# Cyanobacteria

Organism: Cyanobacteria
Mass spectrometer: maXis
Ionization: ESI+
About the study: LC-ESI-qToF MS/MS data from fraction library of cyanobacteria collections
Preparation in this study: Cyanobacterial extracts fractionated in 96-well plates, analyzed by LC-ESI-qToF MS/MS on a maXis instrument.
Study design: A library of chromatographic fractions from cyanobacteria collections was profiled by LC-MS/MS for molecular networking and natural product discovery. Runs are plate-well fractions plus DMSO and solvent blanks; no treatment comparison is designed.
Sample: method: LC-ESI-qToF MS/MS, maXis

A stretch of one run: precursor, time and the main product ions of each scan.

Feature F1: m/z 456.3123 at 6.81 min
1) 334.1996 999
2) 335.2026 214
3) 336.2071 33
4) 456.3074 188

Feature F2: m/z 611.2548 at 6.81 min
1) 156.8042 85
2) 199.1049 92
3) 257.1470 94
4) 331.2501 78
5) 342.1803 87
6) 342.2834 82
7) 370.1191 83
8) 394.1836 82
9) 415.1772 85
10) 454.2311 78
11) 476.2213 139
12) 478.1964 80
13) 484.2900 80
14) 487.2104 122
15) 488.2179 130
16) 491.2437 87
17) 503.2054 82
18) 505.2143 111
19) 506.1949 94
20) 506.2275 109
21) 507.2393 83
22) 508.1931 83
23) 529.1013 80
24) 532.8619 83
25) 533.2181 210
26) 534.2243 101
27) 539.3271 80
28) 551.2208 82
29) 552.2349 111
30) 561.2115 101
31) 565.2368 115
32) 583.2486 83
33) 593.2351 139
34) 609.2444 82
35) 609.3954 130
36) 611.2497 999

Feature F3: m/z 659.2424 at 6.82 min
1) 93.0312 118
2) 126.1015 96
3) 165.0878 103
4) 178.0840 116
5) 181.1246 96
6) 223.0188 116
7) 224.1109 114
8) 249.1139 99
9) 263.9898 134
10) 274.0533 107
11) 281.2329 140
12) 287.2524 114
13) 288.9279 116
14) 305.9963 99
15) 341.2625 107
16) 367.1272 125
17) 374.1812 101
18) 377.0844 147
19) 387.0836 120
20) 389.2363 96
21) 420.6943 112
22) 462.2105 99
23) 473.3677 114
24) 502.1644 736
25) 503.1742 232
26) 505.1502 110
27) 521.2247 96
28) 535.3043 101
29) 546.1435 243
30) 548.1522 123
31) 592.2920 129
32) 609.1891 107
33) 631.9099 127
34) 657.2803 107
35) 657.3599 103
36) 659.2344 999

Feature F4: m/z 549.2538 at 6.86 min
1) 174.1306 75
2) 184.0725 72
3) 185.0959 80
4) 218.9334 72
5) 238.0969 92
6) 239.1637 79
7) 264.1609 71
8) 279.1512 74
9) 292.0899 77
10) 301.0697 87
11) 307.0282 80
12) 331.9719 84
13) 353.0865 92
14) 379.0019 79
15) 380.2039 80
16) 394.0144 80
17) 440.0288 74
18) 441.7380 87
19) 449.1645 82
20) 476.2785 77
21) 477.2013 82
22) 479.2323 84
23) 487.2105 72
24) 487.2406 97
25) 503.2420 84
26) 514.3600 74
27) 516.2619 72
28) 517.2188 153
29) 527.5012 87
30) 531.2377 118
31) 532.2614 166
32) 534.2320 157
33) 535.2314 130
34) 542.8129 82
35) 546.7672 92
36) 549.2509 999

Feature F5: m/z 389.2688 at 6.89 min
1) 133.0999 42
2) 158.1156 46
3) 169.0547 40
4) 171.0766 38
5) 172.1272 52
6) 178.0949 38
7) 206.1497 55
8) 221.1730 43
9) 224.0338 40
10) 227.1785 41
11) 237.1249 46
12) 243.0234 37
13) 261.2085 70
14) 262.1815 59
15) 263.1785 39
16) 300.1759 42
17) 301.2078 48
18) 302.2094 109
19) 309.0821 42
20) 309.2049 144
21) 315.1769 143
22) 316.1758 77
23) 327.2133 38
24) 347.1837 45
25) 350.8796 44
26) 354.2691 40
27) 367.2040 39
28) 369.1133 50
29) 372.2847 131
30) 378.7112 38
31) 380.0603 45
32) 386.1388 42
33) 386.7005 39
34) 387.2625 67
35) 387.7227 43
36) 389.2662 999

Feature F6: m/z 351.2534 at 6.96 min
1) 135.1187 21
2) 138.0915 24
3) 145.1034 21
4) 149.1274 21
5) 151.1466 21
6) 163.1119 22
7) 177.0656 21
8) 195.1345 19
9) 213.1325 21
10) 213.1673 21
11) 216.9352 23
12) 222.1251 24
13) 235.2021 49
14) 236.2147 30
15) 239.1757 23
16) 244.8103 21
17) 247.1545 18
18) 249.1831 24
19) 267.1554 20
20) 272.2960 22
21) 280.1093 22
22) 294.1783 21
23) 309.0782 25
24) 312.1773 23
25) 313.2877 21
26) 318.1573 22
27) 331.3045 29
28) 333.2821 48
29) 335.3013 20
30) 343.7431 21
31) 347.2933 19
32) 348.7514 21
33) 349.1824 230
34) 349.2814 23
35) 349.7096 22
36) 351.2513 999

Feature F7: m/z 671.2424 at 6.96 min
1) 137.0947 89
2) 163.1119 159
3) 173.1311 99
4) 193.0908 87
5) 199.1078 95
6) 278.0379 109
7) 289.1175 91
8) 321.3032 113
9) 327.0293 115
10) 327.0544 119
11) 363.0772 89
12) 369.0823 87
13) 370.0924 85
14) 433.2430 87
15) 436.2455 93
16) 499.1270 85
17) 504.9732 85
18) 528.1789 674
19) 529.1824 268
20) 551.1496 87
21) 571.1766 115
22) 572.1723 234
23) 573.1763 111
24) 574.1802 127
25) 577.2524 105
26) 583.2512 91
27) 632.1652 91
28) 633.4519 89
29) 640.3531 109
30) 648.3250 101
31) 653.2448 85
32) 654.2422 85
33) 668.2340 85
34) 669.2513 135
35) 669.2973 103
36) 671.2390 999

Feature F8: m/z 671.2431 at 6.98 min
1) 116.9174 24
2) 217.1081 23
3) 217.9947 26
4) 220.0092 26
5) 236.1106 25
6) 245.2215 27
7) 253.1952 24
8) 321.2495 23
9) 339.1717 29
10) 349.1777 33
11) 364.0660 38
12) 369.1057 36
13) 377.0838 27
14) 405.0670 32
15) 433.3280 23
16) 459.1988 29
17) 492.2808 23
18) 528.1767 298
19) 529.1753 129
20) 530.1683 60
21) 541.2607 26
22) 571.1799 39
23) 572.1693 61
24) 573.1719 45
25) 574.1689 28
26) 575.1788 30
27) 595.9739 25
28) 625.1589 30
29) 638.2712 30
30) 638.6617 33
31) 640.2541 24
32) 653.3698 24
33) 659.8741 24
34) 669.2949 103
35) 669.3520 41
36) 671.2351 999

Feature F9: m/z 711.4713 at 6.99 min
1) 133.1043 78
2) 140.0607 68
3) 167.0446 66
4) 201.0981 69
5) 209.1042 66
6) 211.8877 86
7) 217.1492 77
8) 220.9342 69
9) 229.1202 90
10) 229.1653 75
11) 241.1186 72
12) 247.1764 65
13) 310.0867 75
14) 320.1482 71
15) 321.2032 69
16) 355.1532 68
17) 375.2097 71
18) 518.4544 71
19) 522.2611 75
20) 547.2084 69
21) 572.3900 78
22) 585.0632 71
23) 593.3619 92
24) 594.3674 105
25) 615.3745 89
26) 640.2874 66
27) 647.4119 74
28) 648.4142 133
29) 665.3763 66
30) 676.0198 77
31) 679.2734 72
32) 679.4429 544
33) 680.4554 110
34) 707.5023 77
35) 709.3313 86
36) 711.4650 999

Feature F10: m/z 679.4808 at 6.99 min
1) 97.0119 53
2) 109.0989 53
3) 154.0303 63
4) 165.1261 51
5) 166.0737 61
6) 181.1300 48
7) 207.1317 61
8) 217.1521 55
9) 233.1474 61
10) 302.0023 63
11) 325.0634 49
12) 330.0016 53
13) 349.1685 89
14) 350.1826 50
15) 351.1719 58
16) 351.2479 49
17) 355.1719 86
18) 375.9079 57
19) 403.0804 56
20) 404.2040 50
21) 415.0108 51
22) 478.2821 49
23) 502.2620 53
24) 549.2494 67
25) 551.3130 53
26) 555.3673 49
27) 587.2170 53
28) 633.2413 49
29) 649.4650 119
30) 651.4603 91
31) 664.2731 59
32) 675.4042 53
33) 677.2016 64
34) 677.3940 72
35) 677.4456 49
36) 679.4750 999

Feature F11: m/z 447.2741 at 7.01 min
1) 110.1031 56
2) 127.0553 59
3) 133.0674 62
4) 146.1023 56
5) 149.0228 60
6) 149.0957 63
7) 152.1145 62
8) 165.0441 52
9) 169.0439 65
10) 177.9484 59
11) 188.1118 65
12) 193.1624 49
13) 195.1286 76
14) 199.0907 51
15) 219.1066 65
16) 223.1612 77
17) 226.9411 77
18) 243.9358 52
19) 246.8165 67
20) 265.2554 58
21) 286.1872 49
22) 293.1684 53
23) 328.8453 73
24) 340.2095 56
25) 344.7619 59
26) 348.2332 53
27) 351.2592 60
28) 363.2664 51
29) 386.8522 62
30) 395.1678 52
31) 399.2016 51
32) 424.6670 77
33) 432.7313 53
34) 445.2071 49
35) 445.2840 67
36) 447.2710 999

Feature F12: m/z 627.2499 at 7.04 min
1) 201.1545 104
2) 249.1240 113
3) 279.1805 99
4) 290.1198 120
5) 323.1928 142
6) 374.1501 83
7) 402.0659 85
8) 431.2009 85
9) 437.2351 89
10) 437.7055 101
11) 454.1934 135
12) 462.2274 85
13) 467.2046 94
14) 477.1943 83
15) 481.2169 111
16) 494.2431 118
17) 495.1915 169
18) 496.2654 90
19) 501.2542 96
20) 504.1681 94
21) 504.2182 106
22) 505.2251 163
23) 506.2289 165
24) 507.2357 111
25) 513.2986 82
26) 523.2333 85
27) 525.2240 87
28) 539.2347 92
29) 540.2336 374
30) 549.1952 109
31) 567.2277 224
32) 595.7647 87
33) 607.3137 96
34) 610.2493 149
35) 625.2704 160
36) 627.2452 999

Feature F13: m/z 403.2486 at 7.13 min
1) 107.0835 27
2) 119.0902 32
3) 121.0989 27
4) 147.0831 34
5) 153.0931 31
6) 161.1352 31
7) 163.0737 33
8) 183.1256 30
9) 185.0536 43
10) 199.0627 28
11) 203.1353 30
12) 206.9341 32
13) 257.1054 28
14) 257.9294 32
15) 262.0853 28
16) 271.1812 30
17) 274.8215 32
18) 325.1782 32
19) 334.1967 34
20) 335.1909 36
21) 337.2732 30
22) 353.1931 30
23) 363.1963 28
24) 368.2032 38
25) 369.1242 31
26) 374.1965 29
27) 386.0934 41
28) 390.1594 32
29) 395.2195 34
30) 400.0732 46
31) 400.1608 29
32) 401.1785 49
33) 401.2167 71
34) 401.2641 42
35) 401.3521 40
36) 403.2433 999

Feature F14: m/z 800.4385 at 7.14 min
1) 134.1027 101
2) 160.0709 119
3) 173.1311 99
4) 177.0179 101
5) 206.1589 99
6) 226.0756 99
7) 236.1687 104
8) 263.0947 121
9) 301.9088 121
10) 307.0939 99
11) 309.1411 110
12) 313.2805 97
13) 340.1803 119
14) 363.1642 110
15) 367.2796 150
16) 369.2446 106
17) 387.1540 99
18) 412.2422 139
19) 430.2717 101
20) 434.1984 101
21) 435.0988 97
22) 435.2192 101
23) 479.0963 97
24) 604.4677 128
25) 610.4176 115
26) 622.8817 99
27) 666.8401 110
28) 718.4176 439
29) 719.4268 168
30) 739.3253 99
31) 740.4148 176
32) 741.3722 99
33) 741.4141 130
34) 765.4847 115
35) 798.4163 137
36) 800.4341 999

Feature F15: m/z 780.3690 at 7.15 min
1) 65.0252 87
2) 159.1205 78
3) 194.0654 83
4) 199.0796 80
5) 217.1198 78
6) 224.1198 90
7) 232.1691 77
8) 239.0722 75
9) 242.1364 82
10) 248.1629 126
11) 261.1035 77
12) 262.1802 83
13) 266.0925 77
14) 267.1452 78
15) 280.1136 78
16) 293.0596 78
17) 361.0812 80
18) 377.2298 77
19) 379.1858 80
20) 389.2479 77
21) 396.1775 82
22) 399.9936 80
23) 407.2024 213
24) 409.1947 121
25) 410.2000 80
26) 462.2617 77
27) 473.1661 234
28) 549.7765 78
29) 603.3410 113
30) 665.3660 87
31) 682.3112 80
32) 718.4208 77
33) 732.2154 78
34) 748.4310 85
35) 778.3644 999
36) 780.3652 759

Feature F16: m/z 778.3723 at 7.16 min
1) 181.1227 29
2) 235.1666 34
3) 238.0596 29
4) 240.0783 26
5) 250.1704 29
6) 262.1752 91
7) 263.1855 27
8) 281.1928 28
9) 293.1959 29
10) 294.1492 119
11) 345.1392 36
12) 380.1845 26
13) 381.1469 27
14) 394.1447 45
15) 397.1606 26
16) 397.2043 27
17) 404.2050 38
18) 407.2057 55
19) 408.2080 26
20) 409.2000 57
21) 427.0988 27
22) 440.2577 26
23) 472.1540 41
24) 473.1601 47
25) 483.2350 26
26) 486.8424 27
27) 550.3041 32
28) 562.2644 28
29) 603.3331 42
30) 650.3128 29
31) 712.7650 27
32) 734.5439 32
33) 774.3620 26
34) 775.5068 43
35) 776.4292 34
36) 778.3626 999

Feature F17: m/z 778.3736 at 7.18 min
1) 139.1296 81
2) 149.0619 65
3) 195.0788 63
4) 224.1229 57
5) 226.9539 57
6) 234.0906 95
7) 234.9928 62
8) 248.1621 69
9) 249.1732 110
10) 262.1781 70
11) 289.1616 67
12) 294.1442 98
13) 295.1464 67
14) 308.0890 57
15) 319.2090 65
16) 351.1926 60
17) 371.2267 57
18) 379.1771 90
19) 407.2024 100
20) 424.2207 60
21) 425.2076 130
22) 427.1238 76
23) 430.9163 74
24) 461.3768 60
25) 472.1624 88
26) 495.7359 62
27) 501.3083 57
28) 580.2260 65
29) 643.3585 72
30) 699.0753 61
31) 701.2292 79
32) 759.3580 79
33) 767.9268 62
34) 775.4476 69
35) 776.5490 61
36) 778.3674 999

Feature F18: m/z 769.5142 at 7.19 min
1) 147.1219 95
2) 149.0983 98
3) 199.1416 71
4) 237.0751 76
5) 246.0670 74
6) 248.9978 89
7) 315.1930 74
8) 354.8910 79
9) 369.1772 73
10) 377.1169 76
11) 377.3256 113
12) 400.2089 71
13) 412.2385 78
14) 415.3275 74
15) 420.2497 76
16) 430.9221 83
17) 498.0384 73
18) 520.7935 74
19) 525.3772 78
20) 530.8657 73
21) 531.2371 79
22) 605.3150 78
23) 651.4238 118
24) 660.2479 73
25) 681.2673 76
26) 685.3668 74
27) 706.4576 154
28) 719.4708 86
29) 736.4390 78
30) 737.4776 214
31) 738.4744 137
32) 739.4864 91
33) 740.5007 93
34) 746.9269 76
35) 759.1168 88
36) 769.5037 999

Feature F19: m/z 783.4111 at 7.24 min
1) 114.0345 58
2) 158.9623 74
3) 168.1034 59
4) 201.1319 57
5) 222.0893 82
6) 229.0809 58
7) 237.1085 70
8) 243.1035 129
9) 244.1049 211
10) 252.1132 67
11) 257.1085 67
12) 262.0852 67
13) 272.1389 81
14) 304.9109 65
15) 314.2640 59
16) 321.2458 71
17) 366.1551 67
18) 382.1808 61
19) 391.2293 63
20) 394.1461 59
21) 412.2477 113
22) 413.2543 83
23) 414.2285 59
24) 425.2157 57
25) 446.2416 66
26) 452.0954 62
27) 471.2998 65
28) 478.2059 125
29) 504.3915 58
30) 542.7756 70
31) 643.0295 57
32) 670.8134 57
33) 689.4099 57
34) 709.8716 65
35) 728.3749 66
36) 783.4014 999

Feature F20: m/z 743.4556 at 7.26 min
1) 159.1432 40
2) 188.1121 38
3) 220.0861 42
4) 223.0575 35
5) 226.9475 35
6) 231.1401 35
7) 256.1746 40
8) 273.1450 172
9) 274.1507 52
10) 287.1311 35
11) 301.1211 37
12) 310.1744 35
13) 365.2091 39
14) 370.2158 78
15) 373.2310 35
16) 381.2039 247
17) 382.2035 51
18) 384.1759 35
19) 396.2260 684
20) 396.2848 36
21) 397.2284 152
22) 402.3098 42
23) 423.2537 37
24) 459.9500 37
25) 509.7701 39
26) 531.5535 35
27) 649.1210 37
28) 661.3118 38
29) 692.3348 35
30) 696.4629 36
31) 723.6512 42
32) 739.3365 40
33) 741.4637 71
34) 741.8550 35
35) 741.8984 50
36) 743.4495 999

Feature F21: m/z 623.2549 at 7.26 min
1) 195.1427 61
2) 223.0991 61
3) 232.2064 61
4) 249.1454 73
5) 272.8489 78
6) 277.0665 62
7) 278.1342 75
8) 295.1668 60
9) 295.6857 73
10) 298.0174 67
11) 311.1496 58
12) 393.1926 64
13) 440.2746 62
14) 441.1645 67
15) 457.7416 62
16) 473.1966 61
17) 497.1371 69
18) 501.2333 143
19) 505.2998 73
20) 519.2320 132
21) 523.2352 72
22) 527.2125 64
23) 530.2479 93
24) 533.2573 60
25) 535.2345 79
26) 547.2374 114
27) 549.2083 121
28) 556.2778 64
29) 563.2270 91
30) 564.2414 62
31) 578.2811 72
32) 619.4446 94
33) 620.4304 78
34) 621.3757 121
35) 621.4772 90
36) 623.2463 999

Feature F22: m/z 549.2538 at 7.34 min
1) 114.1239 24
2) 118.0891 24
3) 168.0778 39
4) 225.1388 27
5) 300.1136 24
6) 347.2020 24
7) 368.0552 29
8) 369.6830 25
9) 391.2495 24
10) 426.1487 65
11) 426.6509 37
12) 427.1558 31
13) 456.2346 31
14) 457.9121 25
15) 461.2225 26
16) 477.2018 33
17) 487.2444 31
18) 488.2406 30
19) 489.2275 29
20) 490.2368 32
21) 503.2434 25
22) 504.2466 25
23) 505.2516 39
24) 506.2639 33
25) 517.2269 64
26) 518.2438 55
27) 519.2155 35
28) 521.2496 31
29) 534.2209 45
30) 546.2981 30
31) 546.3621 35
32) 546.4143 34
33) 547.2250 28
34) 547.2967 27
35) 547.3292 29
36) 549.2487 999

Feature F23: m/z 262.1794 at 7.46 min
1) 107.9691 44
2) 109.0970 43
3) 134.0292 52
4) 139.0405 44
5) 143.9361 56
6) 153.0983 41
7) 195.0623 44
8) 204.8954 44
9) 209.0959 40
10) 219.0997 35
11) 219.8974 41
12) 220.9346 43
13) 223.9057 37
14) 244.0701 41
15) 260.1258 79
16) 260.1897 38
17) 260.2910 42
18) 262.1773 999

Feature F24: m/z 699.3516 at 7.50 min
1) 119.0925 135
2) 151.0953 106
3) 157.0935 111
4) 160.0760 88
5) 179.0388 90
6) 183.0853 102
7) 197.1245 90
8) 199.0713 106
9) 204.1417 98
10) 220.0642 104
11) 235.1118 86
12) 238.1672 110
13) 272.1229 86
14) 288.9111 188
15) 300.1514 86
16) 328.1901 111
17) 331.2210 163
18) 359.1931 102
19) 364.2538 88
20) 392.3109 163
21) 393.4650 88
22) 395.1466 110
23) 404.2523 92
24) 420.0987 90
25) 430.9164 92
26) 485.1290 121
27) 633.3218 96
28) 651.3235 90
29) 668.9495 90
30) 675.8391 96
31) 681.3606 171
32) 688.5052 102
33) 695.4140 136
34) 696.3625 156
35) 697.3859 104
36) 699.3472 999

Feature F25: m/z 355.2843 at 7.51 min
1) 128.1436 17
2) 142.1554 29
3) 147.1191 18
4) 150.0988 19
5) 155.1068 15
6) 158.9575 15
7) 175.0798 17
8) 175.1456 15
9) 179.1454 15
10) 184.2127 16
11) 193.1626 18
12) 210.1861 28
13) 212.2045 30
14) 236.2515 18
15) 253.1384 17
16) 263.2467 17
17) 266.2182 23
18) 277.1295 16
19) 279.2473 15
20) 288.9224 23
21) 303.6788 20
22) 306.1462 15
23) 319.2944 24
24) 325.1318 15
25) 332.3076 16
26) 335.2939 26
27) 336.2959 135
28) 336.3295 16
29) 337.7403 16
30) 338.3423 17
31) 352.3261 44
32) 352.9104 16
33) 353.1422 16
34) 353.2818 20
35) 353.3223 56
36) 355.2816 999

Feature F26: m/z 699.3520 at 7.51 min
1) 149.0182 83
2) 164.1034 81
3) 180.0843 80
4) 187.1117 92
5) 203.1128 83
6) 213.1326 80
7) 229.1595 85
8) 235.1281 115
9) 241.1155 94
10) 242.1583 80
11) 254.0385 81
12) 263.1729 89
13) 302.1512 89
14) 328.1884 89
15) 374.2986 110
16) 375.2508 105
17) 383.2638 87
18) 387.3032 90
19) 392.3090 198
20) 394.1502 90
21) 414.7923 85
22) 486.2676 94
23) 492.8819 85
24) 525.3270 85
25) 534.3058 89
26) 556.6959 81
27) 560.7982 80
28) 561.2790 115
29) 591.2998 83
30) 672.3049 85
31) 677.4700 96
32) 682.3192 87
33) 694.3160 85
34) 696.4467 103
35) 697.3647 110
36) 699.3465 999

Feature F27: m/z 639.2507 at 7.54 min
1) 137.0970 31
2) 198.1065 27
3) 208.1269 31
4) 292.1678 27
5) 305.3701 26
6) 314.1761 26
7) 353.2692 27
8) 363.2555 27
9) 374.3034 56
10) 402.1597 30
11) 449.2313 33
12) 460.1933 47
13) 487.2422 31
14) 491.2197 37
15) 492.2117 32
16) 493.2270 77
17) 494.2277 37
18) 495.2238 34
19) 503.2087 47
20) 508.2411 31
21) 528.2503 26
22) 534.2642 29
23) 540.3677 31
24) 547.2196 44
25) 552.2381 140
26) 553.2409 94
27) 554.2538 27
28) 554.2892 27
29) 565.2125 29
30) 567.2829 29
31) 583.2595 31
32) 607.2260 28
33) 611.2514 44
34) 623.2598 40
35) 637.2666 98
36) 639.2476 999

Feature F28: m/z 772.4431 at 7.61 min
1) 167.0961 81
2) 173.0944 79
3) 177.0868 79
4) 181.1230 79
5) 185.1322 86
6) 219.1363 89
7) 225.1220 89
8) 226.9470 89
9) 231.8213 88
10) 239.1602 89
11) 254.1620 86
12) 259.1327 91
13) 274.1740 95
14) 282.0645 89
15) 310.1217 81
16) 335.2174 79
17) 373.2370 84
18) 374.2158 83
19) 374.3090 111
20) 401.2779 149
21) 420.3061 147
22) 421.2304 89
23) 441.2981 81
24) 517.3017 84
25) 560.2982 88
26) 622.9017 81
27) 624.7708 101
28) 655.3885 122
29) 656.4009 120
30) 657.4122 147
31) 731.8924 84
32) 739.8828 91
33) 740.9551 81
34) 769.4750 105
35) 770.4540 83
36) 772.4378 999

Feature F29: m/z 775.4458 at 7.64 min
1) 129.0237 290
2) 175.1466 435
3) 176.1584 285
4) 189.0604 348
5) 190.1593 302
6) 197.1160 360
7) 199.0993 308
8) 226.9500 482
9) 251.1662 348
10) 256.2637 366
11) 263.2368 319
12) 264.1288 441
13) 264.1709 314
14) 270.1793 273
15) 272.1982 348
16) 277.1856 308
17) 287.1647 273
18) 313.1931 279
19) 354.2077 290
20) 355.1719 285
21) 401.2883 279
22) 419.2545 279
23) 427.2373 290
24) 438.9140 331
25) 510.3272 290
26) 535.2305 279
27) 635.8182 279
28) 655.3911 784
29) 656.3954 999
30) 657.3925 471
31) 661.7517 290
32) 715.4105 308
33) 766.8786 401
34) 771.4698 662
35) 772.4308 796
36) 773.4407 674

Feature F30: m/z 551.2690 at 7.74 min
1) 60.9599 68
2) 179.1055 69
3) 188.0467 62
4) 198.1122 64
5) 252.0061 72
6) 257.1281 65
7) 268.1258 73
8) 277.1395 72
9) 332.1602 65
10) 360.1859 62
11) 377.2020 61
12) 380.2463 70
13) 432.1733 84
14) 435.2155 93
15) 446.1995 84
16) 449.1880 122
17) 450.2416 162
18) 461.2373 66
19) 462.2238 97
20) 463.2177 120
21) 464.2628 62
22) 488.2551 73
23) 495.2674 100
24) 505.2270 62
25) 516.2842 81
26) 520.3032 85
27) 522.2278 111
28) 523.2678 123
29) 533.2514 292
30) 533.3058 74
31) 533.8506 73
32) 534.2473 77
33) 534.2812 96
34) 535.2632 76
35) 536.2287 84
36) 551.2655 999

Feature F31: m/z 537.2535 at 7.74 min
1) 132.9942 83
2) 193.1268 64
3) 197.0659 79
4) 210.1158 85
5) 230.0009 72
6) 250.1235 69
7) 257.1440 71
8) 311.1393 66
9) 323.1826 75
10) 325.2706 90
11) 352.7459 68
12) 356.2008 80
13) 357.6747 85
14) 369.2891 77
15) 392.9048 74
16) 397.2959 69
17) 404.9010 68
18) 407.9222 75
19) 421.1928 71
20) 435.1876 97
21) 437.2171 108
22) 443.3035 82
23) 463.2107 68
24) 473.1993 77
25) 474.0266 72
26) 477.1820 66
27) 481.2673 176
28) 482.2560 110
29) 492.3519 68
30) 494.2925 77
31) 509.2029 66
32) 509.2563 97
33) 510.2518 91
34) 521.3978 68
35) 535.3275 154
36) 537.2466 999

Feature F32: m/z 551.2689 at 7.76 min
1) 172.1166 73
2) 181.1033 75
3) 211.0225 83
4) 217.9801 103
5) 237.0628 72
6) 273.0626 83
7) 273.1481 78
8) 278.9214 92
9) 296.1547 75
10) 304.1818 94
11) 311.1953 81
12) 315.1964 81
13) 327.1085 72
14) 353.2827 86
15) 373.7079 72
16) 376.2052 75
17) 384.2306 86
18) 384.6911 73
19) 421.2042 75
20) 449.2567 75
21) 450.2406 107
22) 460.2104 118
23) 461.2267 135
24) 463.2067 143
25) 477.1986 76
26) 477.2631 105
27) 478.2328 94
28) 480.2504 102
29) 493.2410 72
30) 508.2533 81
31) 521.1931 84
32) 528.9688 87
33) 533.2571 298
34) 549.2561 134
35) 549.3779 118
36) 551.2660 999

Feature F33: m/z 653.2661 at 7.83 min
1) 133.0678 69
2) 151.0245 64
3) 172.1246 69
4) 197.1331 67
5) 207.0919 65
6) 209.0015 69
7) 215.8727 64
8) 225.1463 90
9) 226.9507 150
10) 253.1481 65
11) 265.1750 65
12) 297.1834 65
13) 311.9263 68
14) 336.2098 78
15) 336.7464 72
16) 368.6967 67
17) 388.1147 78
18) 426.2690 68
19) 445.2375 68
20) 502.2360 80
21) 503.2083 122
22) 521.2147 80
23) 549.2520 152
24) 552.2368 290
25) 553.2380 225
26) 566.2081 97
27) 579.2181 91
28) 581.3055 72
29) 589.2887 76
30) 638.3862 67
31) 642.7736 68
32) 647.8242 76
33) 647.9002 93
34) 651.2712 83
35) 651.4321 110
36) 653.2592 999

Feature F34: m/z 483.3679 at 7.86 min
1) 99.0457 45
2) 132.9920 46
3) 133.0976 46
4) 145.0605 36
5) 146.0738 36
6) 186.0869 37
7) 197.2505 38
8) 220.1070 49
9) 226.9506 37
10) 257.1506 37
11) 276.1664 37
12) 283.1389 36
13) 286.2451 42
14) 289.0536 40
15) 297.0908 38
16) 312.2674 39
17) 318.1151 39
18) 350.1903 38
19) 358.6882 42
20) 372.7318 37
21) 384.9140 51
22) 390.2191 39
23) 391.1947 42
24) 415.1534 40
25) 418.8885 37
26) 420.3195 39
27) 425.8254 41
28) 427.4903 53
29) 438.1979 38
30) 439.3177 42
31) 442.3014 37
32) 471.7287 46
33) 478.9142 49
34) 481.2617 139
35) 481.3179 85
36) 483.3656 999

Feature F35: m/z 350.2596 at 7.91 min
1) 64.9500 64
2) 103.0245 56
3) 109.1039 58
4) 131.0016 44
5) 136.9365 73
6) 142.1675 79
7) 176.8092 61
8) 181.0661 51
9) 182.1282 59
10) 231.1424 134
11) 239.2342 80
12) 250.1836 46
13) 263.1406 45
14) 282.1888 58
15) 294.9543 49
16) 295.1956 119
17) 296.1929 56
18) 296.2238 36
19) 313.2055 40
20) 313.2746 166
21) 314.2064 51
22) 314.2747 111
23) 315.1758 46
24) 331.2840 54
25) 332.2368 66
26) 332.2839 51
27) 333.2860 51
28) 335.1598 53
29) 335.2971 124
30) 350.2590 999

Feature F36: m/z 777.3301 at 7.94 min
1) 150.0941 114
2) 155.0896 109
3) 173.0922 98
4) 207.0806 112
5) 241.2860 114
6) 292.1070 109
7) 299.1232 123
8) 321.1075 105
9) 321.2324 100
10) 350.1234 114
11) 353.2707 164
12) 371.1045 109
13) 386.2586 107
14) 446.2925 102
15) 448.8947 102
16) 461.2364 105
17) 471.1801 98
18) 481.1996 116
19) 495.2714 143
20) 634.2474 102
21) 639.7550 205
22) 643.2610 130
23) 677.2947 100
24) 677.7558 112
25) 694.3745 112
26) 709.2744 107
27) 709.4600 100
28) 730.9951 102
29) 737.0342 159
30) 739.3091 112
31) 758.4489 107
32) 773.5491 168
33) 774.3038 100
34) 774.3640 105
35) 775.3121 244
36) 777.3246 999

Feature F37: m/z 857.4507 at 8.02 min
1) 107.9648 95
2) 171.1154 97
3) 190.0770 79
4) 257.1467 91
5) 281.1394 79
6) 292.1915 79
7) 301.1401 999
8) 302.1501 95
9) 314.1019 85
10) 320.1269 89
11) 342.7253 118
12) 353.1046 114
13) 360.2498 87
14) 369.2275 81
15) 398.2522 114
16) 462.2276 81
17) 465.3694 97
18) 466.5379 103
19) 502.3022 95
20) 505.3354 122
21) 519.2365 81
22) 531.2872 89
23) 558.1427 81
24) 564.2341 108
25) 579.2928 143
26) 580.2982 207
27) 582.3273 97
28) 593.2010 126
29) 648.3857 81
30) 665.1814 114
31) 718.0884 114
32) 742.8851 93
33) 801.6445 81
34) 824.0344 81
35) 855.5231 116
36) 857.4426 529

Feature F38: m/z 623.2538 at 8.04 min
1) 254.0766 87
2) 261.2196 80
3) 267.1295 85
4) 320.2091 89
5) 335.2104 78
6) 355.2473 78
7) 413.1564 89
8) 460.1295 89
9) 461.1931 130
10) 478.2486 82
11) 480.2039 98
12) 490.1948 84
13) 492.2171 80
14) 494.2261 94
15) 501.2273 172
16) 503.2487 91
17) 505.2285 84
18) 513.9760 101
19) 517.2252 87
20) 519.2233 89
21) 531.2136 107
22) 531.2739 82
23) 533.1840 92
24) 534.2001 112
25) 547.2327 119
26) 548.2183 153
27) 549.2082 135
28) 559.3852 87
29) 563.2280 165
30) 564.2278 146
31) 572.3381 85
32) 587.3767 82
33) 604.4145 91
34) 605.2417 124
35) 621.2415 174
36) 623.2471 999

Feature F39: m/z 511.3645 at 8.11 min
1) 111.1143 15
2) 150.1038 17
3) 164.0692 15
4) 214.9204 17
5) 230.1278 19
6) 242.2018 17
7) 243.2033 15
8) 251.1255 19
9) 264.2392 19
10) 265.1328 15
11) 297.1010 18
12) 298.1654 20
13) 298.8773 16
14) 303.2352 15
15) 306.1673 18
16) 314.2858 15
17) 325.1751 18
18) 341.0624 17
19) 345.1866 17
20) 358.1719 15
21) 375.2141 16
22) 403.2169 16
23) 437.6522 16
24) 441.8298 17
25) 444.1841 15
26) 448.5023 16
27) 461.7791 21
28) 496.7011 15
29) 507.7932 16
30) 508.3105 20
31) 508.3270 22
32) 508.5403 23
33) 508.7159 17
34) 509.3474 117
35) 509.7571 24
36) 511.3608 999

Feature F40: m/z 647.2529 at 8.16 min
1) 109.0990 110
2) 157.0961 98
3) 255.2136 92
4) 288.1912 98
5) 325.1765 114
6) 345.1839 98
7) 379.2806 100
8) 411.2169 98
9) 422.1901 102
10) 425.9319 100
11) 443.2175 94
12) 465.2453 94
13) 478.2674 162
14) 499.2417 112
15) 501.2211 104
16) 502.1555 96
17) 503.2393 206
18) 509.2279 179
19) 515.2448 250
20) 516.2535 152
21) 517.2552 100
22) 521.2507 700
23) 522.2614 100
24) 530.6320 110
25) 543.2402 198
26) 544.2426 131
27) 571.2327 202
28) 571.3340 100
29) 572.2365 114
30) 588.2413 173
31) 603.2532 279
32) 604.2704 135
33) 605.2614 135
34) 625.2690 123
35) 645.1979 108
36) 647.2468 999
